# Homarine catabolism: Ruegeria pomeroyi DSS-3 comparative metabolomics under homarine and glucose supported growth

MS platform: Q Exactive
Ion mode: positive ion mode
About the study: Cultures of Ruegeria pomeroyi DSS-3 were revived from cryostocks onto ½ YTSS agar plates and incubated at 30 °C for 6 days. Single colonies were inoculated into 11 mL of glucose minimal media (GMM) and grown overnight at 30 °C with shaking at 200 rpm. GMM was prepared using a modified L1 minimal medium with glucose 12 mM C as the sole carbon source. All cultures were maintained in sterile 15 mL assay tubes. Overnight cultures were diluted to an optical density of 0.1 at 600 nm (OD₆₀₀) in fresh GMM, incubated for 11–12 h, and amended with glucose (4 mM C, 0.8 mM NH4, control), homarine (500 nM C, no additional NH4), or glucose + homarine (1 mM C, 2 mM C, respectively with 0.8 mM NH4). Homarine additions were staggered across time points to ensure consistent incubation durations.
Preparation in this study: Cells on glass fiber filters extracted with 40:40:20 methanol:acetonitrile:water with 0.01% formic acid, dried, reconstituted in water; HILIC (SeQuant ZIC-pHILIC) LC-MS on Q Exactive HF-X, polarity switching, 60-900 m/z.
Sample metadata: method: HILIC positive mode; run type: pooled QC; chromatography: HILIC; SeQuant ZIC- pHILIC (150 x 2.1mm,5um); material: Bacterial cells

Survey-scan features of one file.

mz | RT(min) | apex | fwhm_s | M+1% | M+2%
105.045 | 5.81 | 4.7e4 | 7 | - | -
119.069 | 5.81 | 2.8e4 | 5 | - | -
241.154 | 5.82 | 7.1e4 | 275 | - | -
78.034 | 5.82 | 2.9e4 | 4 | - | -
229.199 | 5.82 | 2.3e4 | 13 | - | -
158.154 | 5.82 | 2.1e4 | 2 | - | -
226.974 | 5.82 | 1.9e4 | 4 | - | -
140.984 | 5.83 | 4.0e4 | 4 | - | -
142.169 | 5.84 | 2.0e4 | 2 | - | -
91.030 | 5.84 | 7.6e4 | 6 | - | -
90.055 | 5.85 | 3.7e4 | 34 | - | -
84.045 | 5.85 | 2.5e4 | 6 | - | -
142.048 | 5.85 | 2.0e4 | 6 | - | -
84.058 | 5.85 | 1.9e4 | 3 | - | -
154.134 | 5.85 | 2.8e4 | 10 | - | -
139.050 | 5.86 | 2.7e4 | 8 | - | -
474.893 | 5.86 | 2.0e4 | 5 | - | -
162.128 | 5.86 | 2.0e4 | 2 | - | -
123.092 | 5.87 | 1.0e5 | 269 | - | -
105.045 | 5.87 | 4.1e4 | 2 | - | -
125.071 | 5.87 | 4.5e4 | 23 | - | -
93.022 | 5.87 | 2.5e4 | 10 | - | -
133.076 | 5.87 | 2.4e4 | 13 | - | -
329.279 | 5.87 | 2.3e4 | 8 | - | -
113.046 | 5.87 | 2.3e4 | 4 | - | -
78.034 | 5.87 | 3.1e4 | 4 | - | -
256.165 | 5.87 | 2.8e4 | 61 | - | -
235.080 | 5.87 | 2.3e4 | 11 | - | -
67.042 | 5.87 | 2.2e4 | 16 | - | -
86.097 | 5.87 | 2.1e4 | 9 | - | -
69.045 | 5.88 | 2.7e4 | 10 | - | -
179.126 | 5.88 | 2.2e4 | 62 | - | -
130.050 | 5.88 | 2.0e4 | 2 | - | -
156.102 | 5.89 | 2.8e4 | 5 | - | -
137.107 | 5.89 | 2.8e4 | 15 | - | -
64.016 | 5.90 | 6.6e4 | 37 | - | -
137.046 | 5.90 | 3.5e4 | 7 | - | -
91.030 | 5.90 | 7.8e4 | 218 | - | -
107.061 | 5.90 | 3.0e4 | 7 | - | -
84.064 | 5.91 | 1.1e5 | 58 | - | -
112.076 | 5.91 | 2.7e4 | 8 | - | -
243.207 | 5.91 | 2.5e4 | 6 | - | -
126.091 | 5.91 | 2.0e4 | 2 | - | -
60.045 | 5.91 | 1.5e5 | 41 | - | -
105.045 | 5.91 | 4.4e4 | 5 | - | -
342.202 | 5.91 | 2.4e4 | 4 | - | -
232.119 | 5.91 | 2.4e4 | 9 | - | -
226.978 | 5.91 | 2.4e4 | 2 | - | -
537.165 | 5.91 | 1.9e4 | 7 | - | -
80.050 | 5.92 | 4.5e4 | 6 | - | -
261.121 | 5.92 | 1.3e5 | 138 | - | -
141.510 | 5.92 | 4.9e4 | 3 | - | -
75.100 | 5.92 | 4.5e4 | 14 | - | -
114.066 | 5.93 | 2.0e4 | 8 | - | -
94.066 | 5.93 | 4.8e4 | 25 | - | -
78.034 | 5.93 | 4.6e4 | 2 | - | -
89.071 | 5.94 | 2.0e4 | 2 | - | -
175.123 | 5.94 | 6.5e4 | 272 | - | -
139.050 | 5.94 | 2.4e4 | 2 | - | -
179.162 | 5.94 | 2.8e4 | 9 | - | -
88.113 | 5.95 | 3.8e4 | 15 | - | -
60.064 | 5.95 | 1.3e5 | 41 | - | -
127.087 | 5.95 | 2.3e4 | 6 | - | -
320.170 | 5.95 | 1.9e4 | 2 | - | -
119.060 | 5.96 | 1.0e5 | 10 | - | -
81.045 | 5.96 | 9.9e4 | 96 | - | -
141.162 | 5.96 | 7.8e4 | 5 | - | -
179.126 | 5.96 | 2.5e4 | 3 | - | -
208.169 | 5.96 | 2.0e4 | 1 | - | -
141.510 | 5.96 | 5.5e4 | 2 | - | -
140.987 | 5.96 | 5.1e4 | 8 | - | -
397.269 | 5.96 | 2.4e4 | 2 | - | -
126.091 | 5.96 | 2.3e4 | 1 | - | -
78.034 | 5.97 | 4.7e4 | 4 | - | -
93.041 | 5.97 | 4.7e4 | 99 | - | -
277.094 | 5.97 | 2.8e4 | 13 | - | -
130.086 | 5.97 | 2.5e4 | 2 | - | -
115.095 | 5.97 | 2.4e4 | 2 | - | -
391.960 | 5.97 | 2.1e4 | 2 | - | -
161.096 | 5.97 | 4.6e4 | 44 | - | -
106.053 | 5.97 | 4.5e4 | 7 | - | -
234.185 | 5.97 | 2.0e4 | 2 | - | -
137.115 | 5.98 | 5.7e4 | 22 | - | -
139.050 | 5.98 | 2.1e4 | 1 | - | -
87.092 | 5.98 | 1.3e5 | 1 | - | -
568.296 | 5.98 | 1.1e5 | 1 | - | -
140.984 | 5.98 | 6.5e4 | 5 | - | -
73.077 | 5.98 | 3.7e4 | 1 | - | -
158.118 | 5.98 | 3.5e4 | 8 | - | -
85.077 | 5.98 | 2.7e4 | 1 | - | -
99.094 | 5.98 | 2.4e4 | 2 | - | -
228.232 | 5.98 | 2.2e4 | 1 | - | -
105.045 | 5.98 | 3.8e4 | 2 | - | -
226.974 | 5.98 | 2.8e4 | 6 | - | -
140.917 | 5.99 | 3.5e4 | 7 | - | -
235.080 | 5.99 | 3.0e4 | 4 | - | -
112.112 | 5.99 | 2.5e4 | 3 | - | -
316.188 | 5.99 | 5.1e4 | 81 | - | -
104.107 | 5.99 | 3.2e4 | 8 | - | -
67.042 | 5.99 | 2.7e4 | 18 | - | -
